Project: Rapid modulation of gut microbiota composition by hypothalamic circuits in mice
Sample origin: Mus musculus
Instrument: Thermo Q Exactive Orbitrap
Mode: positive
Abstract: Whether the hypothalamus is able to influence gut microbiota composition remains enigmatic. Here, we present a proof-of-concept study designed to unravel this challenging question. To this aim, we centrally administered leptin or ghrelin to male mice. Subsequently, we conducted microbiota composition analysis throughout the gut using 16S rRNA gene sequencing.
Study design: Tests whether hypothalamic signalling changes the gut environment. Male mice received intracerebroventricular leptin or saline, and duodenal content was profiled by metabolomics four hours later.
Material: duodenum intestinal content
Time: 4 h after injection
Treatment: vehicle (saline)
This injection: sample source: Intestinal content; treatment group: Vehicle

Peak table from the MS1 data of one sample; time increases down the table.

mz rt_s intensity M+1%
441.2163 584 7.7e4 -
100.1119 584 7.6e4 -
168.1230 584 7.4e4 -
81.0254 584 6.9e4 -
332.1703 584 6.5e4 -
100.0393 584 5.5e4 -
279.1337 587 1.5e6 -
148.0604 587 1.1e6 -
343.1972 587 7.5e5 14
116.0819 587 7.0e5 -
334.1967 587 2.5e5 -
139.0502 587 2.2e5 -
371.2648 587 2.1e5 -
108.0574 587 1.4e5 -
146.0812 587 1.2e5 -
195.1227 587 1.2e5 -
402.2340 587 1.2e5 -
162.1043 587 1.2e5 -
487.2866 587 9.0e4 -
151.0965 587 8.6e4 -
217.1180 587 7.9e4 -
107.0603 587 5.4e4 -
203.1390 590 1.6e6 -
290.1707 590 7.9e5 15
294.1445 590 7.1e5 -
587.3027 590 7.0e5 -
415.2117 590 4.0e5 -
117.1024 590 2.6e5 -
531.3117 590 1.7e5 -
447.2443 590 1.6e5 -
454.2659 590 1.3e5 -
93.0448 590 7.0e4 -
274.0222 590 5.8e4 -
245.1606 593 1.5e6 -
324.1551 593 5.3e5 -
163.1096 593 1.8e5 -
407.1943 593 1.4e5 -
517.2979 593 1.1e5 -
191.1050 597 1.0e6 -
118.0744 600 5.7e5 -
388.2186 600 5.3e5 -
230.1861 603 1.9e6 -
253.1177 603 9.8e5 -
231.1450 603 9.2e5 -
156.0421 603 6.2e5 -
375.2238 603 5.3e5 -
344.1813 603 4.0e5 -
192.1013 603 2.3e5 -
73.0882 603 2.2e5 -
82.0526 603 1.4e5 -
118.0931 606 1.7e6 -
70.0649 606 6.9e5 -
441.2338 606 4.0e5 -
106.0522 606 1.2e5 -
118.0507 609 1.9e6 -
317.1817 609 1.4e6 -
118.0944 609 8.1e5 -
177.1345 609 7.7e5 -
152.0705 609 7.0e5 -
245.1605 612 1.6e6 -
75.0756 612 1.5e6 -
137.0458 612 1.4e6 -
71.0686 612 3.8e5 -
555.3134 612 2.5e5 -
302.1703 612 1.8e5 -
160.0967 612 1.8e5 -
543.3116 612 1.0e5 -
80.0369 612 8.2e4 -
165.0770 615 1.4e6 -
115.0867 615 1.3e6 -
76.0757 615 1.3e6 -
246.1445 615 1.1e6 -
67.0418 615 6.8e5 -
387.2235 615 4.6e5 -
161.0918 615 4.2e5 -
320.1812 615 3.7e5 -
458.2600 615 3.0e5 -
347.1923 615 2.4e5 -
417.2335 615 2.4e5 -
354.3363 615 1.8e5 -
782.5667 615 1.3e5 -
212.0948 615 1.3e5 -
414.2339 615 1.3e5 -
454.2649 615 1.2e5 -
74.0964 619 1.1e6 -
515.2821 619 1.1e6 29
79.9897 619 1.0e6 -
141.0658 619 9.8e5 -
334.1395 619 3.8e5 -
318.1655 619 2.6e5 -
132.0654 619 2.3e5 -
82.0418 619 2.1e5 -
274.0222 619 2.1e5 -
130.0498 619 2.0e5 -
226.1183 619 1.8e5 -
194.1175 619 1.6e5 -
141.1023 619 1.6e5 -
257.1603 619 1.2e5 -
128.0705 622 1.0e6 -
196.0968 622 5.4e5 -
82.0481 625 1.3e6 -
105.0423 625 1.2e6 -
122.0270 625 9.2e5 -
134.0812 625 6.4e5 -
96.0637 625 5.9e5 -
373.2078 625 3.0e5 -
204.1340 625 2.6e5 -
83.0406 625 2.5e5 -
129.1022 625 2.2e5 -
132.1435 625 2.0e5 -
357.2128 625 1.5e5 -
428.2856 625 1.3e5 -
67.0292 625 1.3e5 -
85.0267 625 1.2e5 -
81.0252 625 7.6e4 -
357.2490 628 1.5e6 20
172.1330 628 5.1e5 -
92.1102 628 4.3e5 -
616.3290 628 4.0e5 43
186.1488 628 3.7e5 -
123.0967 628 3.0e5 -
96.0444 628 2.6e5 -
130.1226 628 2.3e5 -
77.0912 628 2.1e5 -
142.1227 628 2.1e5 -
110.0600 628 1.9e5 -
83.0650 628 1.4e5 -
119.0925 628 1.2e5 -
144.0811 628 1.2e5 -
93.0447 628 1.1e5 -
138.0549 631 1.7e6 -
162.0559 631 1.5e6 -
162.1236 631 1.4e6 -
103.0390 631 1.2e6 -
60.0810 631 3.7e5 -
100.1116 631 2.0e5 -
154.0861 631 1.1e5 -
430.2294 631 1.1e5 -
75.0998 631 7.1e4 -
79.0291 635 8.0e5 -
132.0965 635 7.6e5 -
94.0526 635 6.4e5 -
276.1552 635 6.1e5 -
184.0941 635 5.8e5 -
144.0654 635 5.5e5 -
200.1641 635 3.8e5 -
323.2172 635 2.6e5 -
117.1023 635 2.5e5 -
85.0279 635 2.5e5 -
168.0763 635 1.8e5 -
145.1335 635 1.5e5 -
69.0448 635 1.4e5 -
306.2786 635 1.4e5 -
389.2025 635 1.2e5 -
153.1020 635 1.2e5 -
155.1180 635 1.2e5 -
303.1660 638 1.7e6 -
162.1662 638 1.2e6 -
219.1337 638 8.7e5 -
156.0422 638 7.4e5 -
132.1061 638 5.4e5 -
246.1445 638 4.7e5 -
162.0953 638 3.1e5 -
341.1219 638 2.7e5 -
162.0848 638 2.4e5 -
87.0998 638 2.2e5 -
148.0601 638 1.6e5 -
79.9703 641 7.3e5 -
121.0162 641 4.5e5 -
92.0023 641 1.1e5 -
425.3372 641 7.1e4 -
542.7314 644 1.2e6 -
80.9867 644 9.0e5 -
284.0293 644 7.3e5 -
112.8957 644 6.4e5 -
294.8429 644 4.4e5 -
133.0989 644 3.7e5 -
710.6535 644 3.6e5 -
136.9403 644 3.2e5 -
234.1487 644 3.0e5 -
190.9119 644 2.7e5 -
210.8820 644 2.7e5 -
106.9506 644 1.7e5 -
168.9301 644 1.6e5 -
139.9147 644 1.5e5 -
184.1333 644 1.5e5 -
82.9848 644 1.2e5 -
458.7697 647 1.9e6 -
187.1076 647 1.7e6 -
376.8063 647 1.1e6 -
460.7679 647 8.0e5 -
138.1158 647 5.5e5 -
544.7293 647 5.4e5 -
626.6924 647 4.8e5 -
134.1061 647 4.2e5 -
126.9207 647 4.1e5 -
117.0658 647 3.9e5 -
79.9853 647 3.8e5 -
220.9013 647 2.7e5 -
79.9937 647 2.5e5 -
628.6904 647 2.4e5 -
79.9831 647 1.9e5 -
189.0172 647 1.7e5 -
79.9970 647 1.4e5 -
79.9807 647 1.1e5 -
79.9924 650 1.5e6 -
80.0087 650 7.2e5 -
79.9932 650 5.7e5 -
274.8729 650 2.3e5 -
440.3364 650 1.4e5 -
190.0859 650 7.4e4 -
150.0760 654 8.6e5 -
79.9706 654 6.2e5 -
116.0673 654 5.8e5 -
152.0221 654 5.6e5 -
180.0867 654 3.0e5 -
166.0928 654 2.1e5 -
175.1105 654 2.1e5 -
98.0600 654 1.7e5 -
116.0637 654 1.1e5 -
195.0878 654 8.4e4 -
114.0695 654 5.9e4 -
74.0601 657 1.8e6 -
146.0811 657 1.5e6 7
133.0317 657 1.4e6 -
136.0617 657 1.3e6 -
152.0540 657 8.6e5 -
138.0913 657 8.0e5 -
111.0441 657 6.7e5 -
132.1078 657 6.3e5 -
87.0441 657 6.0e5 -
76.0757 657 5.7e5 -
86.0600 657 4.8e5 -
129.1046 657 4.7e5 -
103.0866 657 3.7e5 -
192.1017 657 3.5e5 -
190.0896 657 3.0e5 -
164.0918 657 3.0e5 -
144.0808 657 2.8e5 -
106.0686 657 2.7e5 -
160.0757 657 2.3e5 -
96.0444 657 2.2e5 -
103.0542 657 2.0e5 -
104.0529 657 1.8e5 -
180.1017 657 1.7e5 -
89.0709 657 1.6e5 -
182.0304 657 1.5e5 -
155.0687 657 1.4e5 -
158.0680 657 1.4e5 -
107.0491 657 1.3e5 -
131.0493 657 1.2e5 -
132.1110 657 1.1e5 -
112.0870 657 9.9e4 -
140.0704 657 7.1e4 -
122.0964 660 1.7e6 7
74.0965 660 1.5e6 -
141.0659 660 1.2e6 -
148.0038 660 1.0e6 -
189.1233 660 1.0e6 -
130.1590 660 9.7e5 -
206.1175 660 8.3e5 -
157.0972 660 7.8e5 -
203.1390 660 6.4e5 -
142.0862 660 6.1e5 -
128.0705 660 5.6e5 -
147.0763 660 5.4e5 -
116.0750 660 5.0e5 -
284.1602 660 4.8e5 -
121.0642 660 4.4e5 -
88.1121 660 4.2e5 -
126.0549 660 4.0e5 -
61.0287 660 3.5e5 -
166.0938 660 2.5e5 -
146.1174 660 2.4e5 -
201.1232 660 2.4e5 -
129.0659 660 2.3e5 -
127.0864 660 2.3e5 -
231.1702 660 2.1e5 -
146.1652 660 2.1e5 -
114.0550 660 2.1e5 -
160.1333 660 2.0e5 -
105.0699 660 1.9e5 -
176.0739 660 1.8e5 -
128.1071 660 1.7e5 -
210.1124 660 1.6e5 -
112.0758 660 1.5e5 -
156.1383 660 1.3e5 -
155.0815 660 1.2e5 -
169.0971 660 1.2e5 -
135.0275 660 8.4e4 -
124.0758 660 7.0e4 -
64.0160 663 1.7e6 -
188.1029 663 3.3e5 -
139.0865 663 2.2e5 -
444.2448 663 2.0e5 -
204.1341 663 2.0e5 -
521.5118 663 1.8e5 -
141.1023 663 1.3e5 -
377.2026 663 1.1e5 -
140.0816 663 1.0e5 -
152.0817 663 9.7e4 -
377.3238 663 9.4e4 -
176.0918 663 6.0e4 -
162.0761 666 1.5e6 -
90.0316 666 1.2e6 -
245.1857 666 1.1e6 -
215.1389 666 1.1e6 -
215.0694 666 1.1e6 -
347.1922 666 7.3e5 -
161.0920 666 6.0e5 -
432.2448 666 4.2e5 -
147.1127 666 4.0e5 -
502.4977 666 1.4e5 -
195.1227 666 8.2e4 -
502.2618 670 9.5e5 -
333.1764 670 8.4e5 -
270.1446 670 6.8e5 -
111.0917 670 5.9e5 -
758.5692 670 4.2e5 -
418.2290 670 3.4e5 -
107.0655 670 3.3e5 -
90.0590 673 1.8e6 -
90.0601 673 1.3e6 -
90.0612 673 9.2e5 -
90.0497 673 8.5e5 -
124.0726 673 4.1e5 -
113.0710 673 2.6e5 -
120.1018 673 2.4e5 -
87.0786 676 1.3e6 -
120.0614 676 5.4e5 -
172.0308 676 3.9e5 -
60.0811 676 3.5e5 -
177.1022 676 3.3e5 -
160.0968 676 3.2e5 -
125.0710 676 2.7e5 -
85.0671 676 1.3e5 -
132.0864 679 1.7e6 -
132.0343 679 1.1e6 -
132.0601 679 1.0e6 -
285.1278 679 9.5e5 -
175.1073 679 6.3e5 -
520.5086 679 4.1e5 -
249.1555 679 2.6e5 -
120.0556 679 2.4e5 -
288.1553 679 2.3e5 -
357.3553 679 1.7e5 -
183.0844 679 1.6e5 -
324.2891 679 1.5e5 -
245.1356 682 7.0e5 -
188.1281 682 4.6e5 -
408.3102 682 2.6e5 -
189.1234 685 1.7e6 -
182.9852 685 4.4e5 -
92.0165 688 8.1e5 -
129.1047 688 2.0e5 -
138.0488 688 2.0e5 -
136.0756 688 1.5e5 -
205.0971 688 1.5e5 -
118.0748 688 7.9e4 -
122.0713 692 9.8e5 -
144.0477 692 3.3e5 -
176.0406 692 1.7e5 -
106.9505 692 8.1e4 -
107.0604 692 6.5e4 -
134.0188 695 1.4e6 -
105.0457 695 8.6e5 -
158.9566 695 7.1e5 -
90.9741 695 6.6e5 -
64.0019 695 6.2e5 -
226.9632 695 4.2e5 -
105.0708 695 4.0e5 -
105.0128 695 3.7e5 -
90.9805 695 3.6e5 -
202.0063 695 3.2e5 -
90.9529 695 3.0e5 -
105.0489 695 1.8e5 -
156.9637 695 1.6e5 -
114.0327 695 1.5e5 -
148.9354 695 1.1e5 -
80.9479 695 1.1e5 -
210.0501 695 1.1e5 -
240.9669 698 1.7e6 -
510.0116 698 1.7e6 -
770.8508 698 1.6e6 -
308.9542 698 1.4e6 -
838.8383 698 1.3e6 -
199.9906 698 1.2e6 -
376.9416 698 1.2e6 -
106.0394 698 1.1e6 -
91.9799 698 1.1e6 -
444.9291 698 8.7e5 -
65.0130 698 8.0e5 -
370.0520 698 7.2e5 -
90.9736 698 7.1e5 -
392.0338 698 6.9e5 -
129.0659 698 6.6e5 -
512.9168 698 6.0e5 -
580.9044 698 5.4e5 -
92.9809 698 4.7e5 -
460.0216 698 4.4e5 -
